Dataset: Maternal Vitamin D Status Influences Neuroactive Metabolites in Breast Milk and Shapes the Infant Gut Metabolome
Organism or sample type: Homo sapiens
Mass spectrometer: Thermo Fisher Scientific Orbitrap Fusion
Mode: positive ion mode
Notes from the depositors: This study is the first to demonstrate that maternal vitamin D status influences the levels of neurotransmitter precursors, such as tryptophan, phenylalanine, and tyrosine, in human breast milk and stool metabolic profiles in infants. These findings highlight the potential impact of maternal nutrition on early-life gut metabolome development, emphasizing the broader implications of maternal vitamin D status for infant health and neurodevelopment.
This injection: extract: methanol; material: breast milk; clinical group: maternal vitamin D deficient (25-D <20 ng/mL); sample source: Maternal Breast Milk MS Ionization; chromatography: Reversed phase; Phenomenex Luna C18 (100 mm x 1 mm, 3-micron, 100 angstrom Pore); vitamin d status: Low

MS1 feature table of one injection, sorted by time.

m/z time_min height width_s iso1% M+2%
200.2373 15.48 2.0e4 8 - -
403.0922 15.49 3.5e4 17 28 -
156.1383 15.49 1.8e4 11 - -
371.2631 15.50 1.8e4 11 - -
200.1645 15.51 1.5e4 10 - -
389.2508 15.53 3.8e4 13 26 -
412.3266 15.53 2.4e4 13 34 -
500.9560 15.54 3.6e4 116 - -
367.2692 15.55 9.5e4 13 23 -
384.2953 15.56 4.0e4 12 - -
545.9783 15.57 2.5e4 113 - -
371.3649 15.57 1.6e4 14 - -
543.9829 15.58 5.7e4 119 - -
165.9829 15.58 1.9e4 26 - -
201.9757 15.58 1.6e4 18 - -
371.2887 15.59 1.6e4 4 - -
293.1958 15.61 2.8e4 15 - -
136.0182 15.62 3.1e4 2 - -
155.9936 15.62 1.7e4 429 - -
371.3288 15.64 6.2e4 3 - -
288.2532 15.64 1.7e4 11 - -
214.2529 15.66 1.3e4 8 - -
136.0183 15.67 4.5e4 7 - -
136.0324 15.67 1.4e4 5 - -
179.1067 15.69 3.2e4 17 - -
136.0164 15.71 1.9e4 2 - -
139.0206 15.72 2.8e4 18 - -
374.1394 15.72 1.2e4 9 - -
255.0638 15.72 3.2e4 9 - -
526.0101 15.72 1.4e4 47 - -
327.1126 15.73 8.0e4 6 12 -
371.3288 15.73 7.7e4 6 - -
109.0107 15.73 1.7e4 15 - -
484.9835 15.74 1.2e4 12 - -
373.1364 15.75 7.3e4 9 - -
506.3293 15.75 1.2e4 19 - -
229.0395 15.76 5.4e4 9 - -
381.2481 15.76 1.6e4 12 - -
255.0392 15.76 1.2e4 9 - -
136.0099 15.77 1.7e4 6 - -
136.0403 15.77 1.3e4 6 - -
136.0183 15.79 4.4e4 5 - -
315.2641 15.79 2.8e4 8 - -
244.2634 15.79 1.6e4 15 - -
140.0528 15.82 1.8e4 33 - -
288.2896 15.82 6.1e4 14 21 -
136.0249 15.84 6.9e4 10 - -
371.2994 15.88 5.7e4 7 28 -
201.9755 15.88 1.3e4 3 - -
371.3410 15.89 1.8e4 4 - -
178.1590 15.89 1.3e4 10 - -
371.2652 15.90 1.6e4 9 - -
201.9756 15.91 1.3e4 5 - -
371.3003 15.93 5.2e4 8 32 -
371.3289 15.96 8.0e4 18 - -
213.1485 15.96 1.3e4 10 - -
173.1648 15.98 6.5e4 8 10 -
129.0699 15.98 1.3e4 12 - -
123.0805 15.99 1.5e4 16 - -
371.3664 16.02 1.4e4 5 - -
186.1852 16.04 3.0e4 2 - -
502.9563 16.04 1.9e4 108 - -
304.2845 16.04 1.2e4 15 - -
372.3039 16.06 1.8e4 10 - -
311.0812 16.09 1.4e4 8 - -
312.0892 16.09 1.3e4 8 - -
180.1383 16.09 1.9e4 8 - -
314.0895 16.09 1.3e4 7 - -
152.9949 16.10 2.1e4 425 - -
213.1484 16.16 1.3e4 7 - -
136.0246 16.16 1.8e4 11 - -
170.1540 16.18 2.1e4 9 - -
201.9757 16.22 1.5e4 17 - -
165.9829 16.22 2.1e4 47 - -
219.0569 16.23 1.3e4 15 - -
371.3006 16.25 7.8e4 20 23 -
201.9757 16.28 1.7e4 4 - -
117.0699 16.29 8.7e4 11 12 -
202.1438 16.29 1.6e4 8 - -
162.1026 16.31 7.1e4 15 - -
226.1801 16.35 5.0e4 9 18 -
371.3660 16.35 1.8e4 8 - -
371.2668 16.35 1.2e4 9 - -
244.1907 16.36 5.2e4 8 15 -
372.3031 16.37 1.6e4 9 - -
371.3002 16.41 6.0e4 4 - -
403.0922 16.41 3.4e4 16 - -
201.9757 16.41 1.4e4 13 - -
449.2013 16.41 1.3e4 8 - -
213.1486 16.41 1.3e4 17 - -
112.5197 16.41 1.1e4 16 - -
180.1383 16.47 2.0e4 9 - -
304.0578 16.47 1.3e4 32 - -
221.0743 16.48 9.3e4 9 14 5
270.9632 16.52 1.4e4 8 - -
304.0617 16.53 2.4e4 58 - -
372.3033 16.53 1.6e4 9 - -
195.1380 16.55 2.9e4 17 - -
136.0757 16.55 1.2e4 57 - -
442.3370 16.55 1.6e4 13 - -
201.9757 16.55 1.4e4 8 - -
295.2267 16.56 3.9e4 11 20 -
148.0869 16.56 3.1e4 17 - -
261.1308 16.57 1.8e4 52 - -
371.2270 16.58 1.7e4 9 - -
348.2744 16.58 1.2e4 9 - -
425.3106 16.60 2.4e4 15 - -
117.0910 16.61 4.9e4 9 - -
308.2112 16.61 1.1e4 31 - -
139.1118 16.62 3.6e4 18 - -
227.1642 16.63 1.6e4 17 - -
214.1802 16.63 2.1e4 16 - -
372.3039 16.63 1.8e4 5 - -
372.3037 16.67 1.7e4 2 - -
371.3440 16.68 1.9e4 13 - -
217.9566 16.68 7.5e4 62 - -
301.0630 16.69 1.9e4 48 - -
186.1309 16.70 2.0e4 69 - -
372.3014 16.70 1.5e4 10 - -
229.1434 16.71 3.7e4 8 18 -
165.1274 16.71 1.5e4 9 - -
371.4014 16.71 1.2e4 9 - -
110.0201 16.71 6.1e4 412 - -
371.3387 16.71 3.0e4 2 - -
371.3632 16.71 1.6e4 2 - -
191.1688 16.79 1.6e4 3 - -
611.0596 16.79 1.6e4 10 - -
452.1882 16.80 3.3e4 7 23 -
191.0213 16.80 2.4e4 9 - -
285.0565 16.80 1.7e4 9 - -
229.1200 16.81 5.2e4 10 - -
165.0721 16.81 3.5e4 10 - -
116.1151 16.81 2.4e4 9 - -
210.1377 16.82 3.4e4 7 - -
191.1692 16.82 2.0e4 5 - -
309.1996 16.82 1.8e4 9 - -
609.0594 16.82 1.7e4 9 - -
295.1037 16.82 1.4e4 8 - -
153.5642 16.82 1.2e4 6 - -
291.0889 16.83 8.5e4 9 - -
281.0601 16.83 5.2e4 10 - -
219.1240 16.83 4.9e4 7 24 -
283.0605 16.83 3.1e4 10 - -
275.1165 16.83 2.8e4 10 - -
234.0432 16.83 2.4e4 8 - -
332.0921 16.83 1.4e4 9 - -
283.0569 16.83 1.3e4 10 - -
143.5586 16.83 6.3e4 9 - -
371.2988 16.83 5.2e4 7 - -
434.2320 16.83 5.1e4 6 20 -
208.1907 16.83 4.7e4 10 - -
381.3206 16.83 2.4e4 7 - -
135.5725 16.83 2.2e4 10 - -
220.1217 16.83 2.2e4 7 - -
286.0866 16.83 1.4e4 8 - -
145.0605 16.83 1.2e4 7 - -
230.0474 16.84 6.0e4 10 11 83
293.0892 16.84 5.7e4 9 - -
218.1238 16.84 3.9e4 7 23 -
368.2644 16.84 2.4e4 13 - -
261.1275 16.84 1.6e4 7 - -
308.1995 16.84 1.3e4 7 - -
145.5566 16.85 2.9e4 8 - -
295.0847 16.85 2.3e4 10 - -
166.0699 16.85 1.5e4 10 - -
387.3214 16.85 1.3e4 8 - -
207.0314 16.85 1.2e4 9 - -
144.5588 16.86 7.0e4 9 - -
174.1570 16.86 3.1e4 9 - -
403.3027 16.86 1.7e4 9 - -
351.2377 16.87 4.1e4 15 22 -
288.0856 16.87 1.4e4 8 - -
583.4535 16.88 4.1e4 15 37 -
373.2194 16.88 3.0e4 11 - -
371.3668 16.88 1.4e4 10 - -
205.1434 16.89 1.9e4 9 - -
396.2952 16.89 1.5e4 12 - -
415.2322 16.89 1.5e4 9 - -
372.3038 16.90 1.6e4 2 - -
150.0372 16.90 1.3e4 10 - -
238.0737 16.93 1.8e4 12 - -
371.2635 16.93 1.5e4 14 - -
201.9757 16.93 1.3e4 9 - -
254.1476 16.95 1.4e4 13 - -
371.3624 16.96 1.5e4 7 - -
251.1641 16.97 3.2e4 11 19 -
316.3209 16.99 3.6e4 30 - -
155.1067 16.99 2.6e4 25 - -
237.1485 16.99 2.0e4 12 - -
371.3005 17.01 6.1e4 5 29 -
167.9820 17.03 1.3e4 167 - -
227.9828 17.04 3.1e4 317 - -
272.2947 17.06 1.2e4 24 - -
257.2223 17.08 3.3e4 9 18 -
325.0971 17.09 1.3e4 7 - -
371.2272 17.10 1.7e4 17 - -
328.1051 17.10 1.1e4 8 - -
371.2997 17.10 6.0e4 3 - -
304.2998 17.14 1.5e4 8 - -
371.3005 17.14 6.1e4 7 - -
258.2791 17.16 5.1e4 8 17 -
309.2060 17.16 1.4e4 17 - -
284.1856 17.16 1.3e4 9 - -
111.9845 17.17 2.6e4 648 - -
163.0754 17.20 7.3e4 24 13 -
239.1278 17.20 6.1e4 11 - -
261.1097 17.20 4.2e4 9 19 -
171.9930 17.20 2.1e4 125 - -
371.3653 17.21 1.9e4 23 - -
372.3040 17.24 1.9e4 6 - -
201.9757 17.25 1.5e4 26 - -
371.3006 17.27 7.1e4 15 - -
165.9829 17.28 2.5e4 77 - -
328.9388 17.30 1.4e4 9 - -
330.9354 17.30 1.2e4 9 - -
332.9066 17.32 1.6e4 8 - -
330.9096 17.33 2.2e4 8 - -
271.0501 17.37 2.5e4 8 - -
371.2660 17.37 1.3e4 7 - -
184.1696 17.41 1.5e4 8 - -
150.0372 17.41 1.6e4 12 - -
220.5385 17.42 2.6e4 121 - -
371.2613 17.43 1.3e4 4 - -
211.1329 17.45 3.3e4 12 - -
135.0805 17.45 1.2e4 15 - -
371.3443 17.48 1.6e4 7 - -
535.2377 17.48 1.2e4 8 - -
371.2639 17.50 1.6e4 6 - -
157.1223 17.50 1.2e4 15 - -
163.1118 17.51 1.4e4 9 - -
293.2111 17.51 1.2e4 16 - -
311.2216 17.52 3.0e4 11 - -
159.9647 17.52 1.8e4 121 - -
176.1182 17.53 6.2e4 19 - -
371.3004 17.53 6.4e4 7 28 -
371.2925 17.56 1.5e4 3 - -
345.3018 17.56 1.2e4 7 - -
240.2321 17.57 3.4e4 8 21 -
372.3038 17.57 1.5e4 3 - -
371.3677 17.58 1.5e4 9 - -
371.4008 17.58 1.1e4 17 - -
225.0546 17.59 1.6e4 7 - -
239.1641 17.59 1.5e4 39 - -
280.7353 17.60 4.0e4 11 - -
223.0964 17.63 2.5e4 9 - -
112.5197 17.63 1.1e4 9 - -
281.2371 17.65 1.5e4 11 - -
211.1329 17.67 2.1e4 75 - -
184.1696 17.67 2.0e4 9 - -
112.5196 17.68 1.2e4 3 - -
205.1434 17.69 1.5e4 9 - -
371.3678 17.71 1.8e4 3 - -
371.3005 17.73 6.6e4 14 26 -
363.0765 17.73 1.2e4 8 - -
182.1257 17.73 2.1e4 10 - -
229.1991 17.73 1.6e4 13 - -
137.9875 17.75 7.1e4 612 - -
202.1802 17.75 4.7e4 913 - -
371.2926 17.75 1.4e4 11 - -
293.7431 17.76 1.2e4 6 - -
228.1958 17.76 1.0e5 16 - -
199.9879 17.77 5.9e4 646 - -
429.2479 17.78 3.6e4 9 24 -
331.2478 17.78 1.1e4 10 - -
198.1853 17.80 1.7e4 11 - -
371.3444 17.82 1.4e4 6 - -
371.3004 17.83 6.2e4 4 - -
112.5197 17.83 1.1e4 12 - -
371.3406 17.84 2.3e4 7 - -
371.2648 17.84 1.6e4 5 - -
329.0919 17.86 2.4e4 8 - -
139.0179 17.87 2.6e4 510 - -
371.2273 17.87 1.9e4 22 - -
372.3040 17.87 1.8e4 8 - -
362.1811 17.89 1.4e4 7 - -
345.1543 17.89 1.2e4 8 - -
390.2120 17.90 1.4e4 7 - -
160.9837 17.90 1.3e4 292 - -
317.1958 17.91 3.4e4 8 - -
299.1852 17.91 1.8e4 8 - -
371.2622 17.91 1.4e4 5 - -
158.9861 17.92 6.8e4 625 - -
184.9609 17.92 3.5e4 682 - -
279.0933 17.93 3.7e4 9 20 -
371.3006 17.95 7.2e4 10 - -
371.2878 17.96 1.7e4 10 - -
397.3242 17.99 4.2e4 50 - -
201.9757 17.99 1.8e4 47 - -
372.3040 18.00 1.9e4 8 - -
176.1182 18.02 8.2e4 9 11 -
409.2793 18.02 1.6e4 12 - -
313.2372 18.03 2.2e4 19 - -
431.2613 18.04 1.3e4 15 - -
426.3058 18.05 1.6e4 11 - -
371.3003 18.07 6.2e4 5 - -
112.5197 18.07 1.4e4 10 - -
342.1209 18.08 2.6e4 9 - -
371.3652 18.08 1.5e4 8 - -
293.1089 18.08 1.6e4 9 - -
340.1205 18.09 2.1e4 8 - -
176.9719 18.10 6.2e4 741 - -
339.1127 18.10 3.0e4 8 - -
372.3039 18.11 1.6e4 5 - -
314.0002 18.11 1.6e4 9 - -
372.3034 18.16 1.3e4 4 - -
402.3575 18.22 1.8e4 10 - -
371.3662 18.24 1.6e4 5 - -
325.2009 18.26 1.4e4 19 - -
289.2161 18.27 6.5e4 9 24 -
216.1958 18.29 1.9e4 9 - -
369.3188 18.29 1.1e4 3 - -
112.5197 18.30 1.2e4 10 - -
371.3302 18.32 5.6e4 4 - -
371.3351 18.32 3.2e4 5 - -
371.3384 18.32 1.9e4 18 - -
255.1591 18.32 2.4e4 13 - -
516.2374 18.33 2.0e4 124 - -
112.5197 18.36 1.2e4 10 - -
284.3311 18.37 2.7e4 11 - -
178.9907 18.37 1.4e4 449 - -
372.3034 18.37 1.4e4 2 - -
294.2638 18.37 5.1e4 12 - -
201.9757 18.37 2.1e4 38 - -
332.3310 18.37 1.5e4 9 - -
271.1879 18.38 7.9e4 10 15 -
372.3024 18.39 1.5e4 8 - -
371.2272 18.42 1.9e4 20 - -
371.2647 18.44 1.6e4 8 - -
295.7543 18.44 1.5e4 6 - -
371.2883 18.44 1.2e4 10 - -
371.3006 18.45 6.6e4 9 - -
225.1485 18.45 3.2e4 10 - -
225.1961 18.45 1.5e4 12 - -
172.1696 18.46 3.0e4 10 - -
588.4937 18.47 1.1e4 12 - -
100.5100 18.47 6.7e4 742 - -
216.1383 18.49 2.3e4 8 - -
371.3633 18.49 1.4e4 17 - -
129.0699 18.50 1.8e4 14 - -
372.3040 18.50 1.9e4 9 - -
295.2526 18.51 5.7e4 13 - -
371.3488 18.52 1.5e4 6 - -
215.9783 18.53 1.7e4 30 - -
371.3006 18.55 6.9e4 6 - -
112.5196 18.58 1.1e4 6 - -
371.3006 18.63 7.2e4 12 26 -
307.2267 18.63 1.8e4 10 - -
279.2318 18.64 1.5e4 13 - -
101.5088 18.64 1.3e4 143 - -
112.5197 18.65 1.3e4 19 - -
371.3440 18.65 1.3e4 7 - -
161.0961 18.65 1.2e4 45 - -
333.2635 18.67 4.8e4 9 - -
153.1274 18.67 1.5e4 33 - -
471.2456 18.67 1.2e4 32 - -
297.2423 18.68 2.6e4 12 - -
200.9723 18.70 4.1e4 840 - -
186.1853 18.72 1.8e4 14 - -
190.1339 18.74 8.3e4 11 - -
207.1016 18.75 1.3e4 12 - -
372.3036 18.76 1.7e4 4 - -
225.1121 18.77 1.5e4 14 - -
371.3654 18.77 1.3e4 12 - -
191.1372 18.78 1.2e4 10 - -
176.9522 18.81 1.7e4 112 - -
371.2644 18.82 1.8e4 19 - -
372.3039 18.83 1.9e4 6 - -
409.2711 18.84 2.8e4 27 - -
138.9953 18.84 1.4e4 419 - -
181.9883 18.84 1.3e4 12 - -
326.0922 18.85 2.3e4 11 - -
298.0974 18.85 1.3e4 10 - -
257.0709 18.86 8.7e4 12 11 -
176.9538 18.86 1.4e4 16 - -
283.0950 18.88 1.0e5 10 16 38
167.0128 18.88 2.6e4 13 - -
125.9863 18.88 2.1e4 11 - -
424.2015 18.88 1.3e4 7 - -
526.0100 18.88 1.2e4 10 - -
283.0704 18.89 2.5e4 12 - -
281.0946 18.89 2.4e4 8 - -
381.1798 18.89 2.1e4 8 - -
335.0482 18.89 1.2e4 12 - -
145.1012 18.91 1.7e4 11 - -
256.1124 18.91 1.3e4 10 - -
172.1696 18.92 2.1e4 20 - -
189.0910 18.92 1.2e4 16 - -
371.3651 18.93 1.6e4 14 - -
371.4008 18.95 1.2e4 8 - -
371.3444 18.96 1.5e4 9 - -
213.1486 18.98 1.4e4 13 - -
369.3186 19.00 1.4e4 5 - -
226.1226 19.01 2.0e4 9 - -
371.3006 19.02 6.3e4 14 - -
371.3486 19.02 1.3e4 8 - -
371.2277 19.05 1.7e4 6 - -
173.0784 19.06 2.2e4 102 - -
243.0838 19.07 1.3e4 16 - -
371.3389 19.08 2.6e4 2 - -
177.0546 19.14 5.7e4 11 11 -
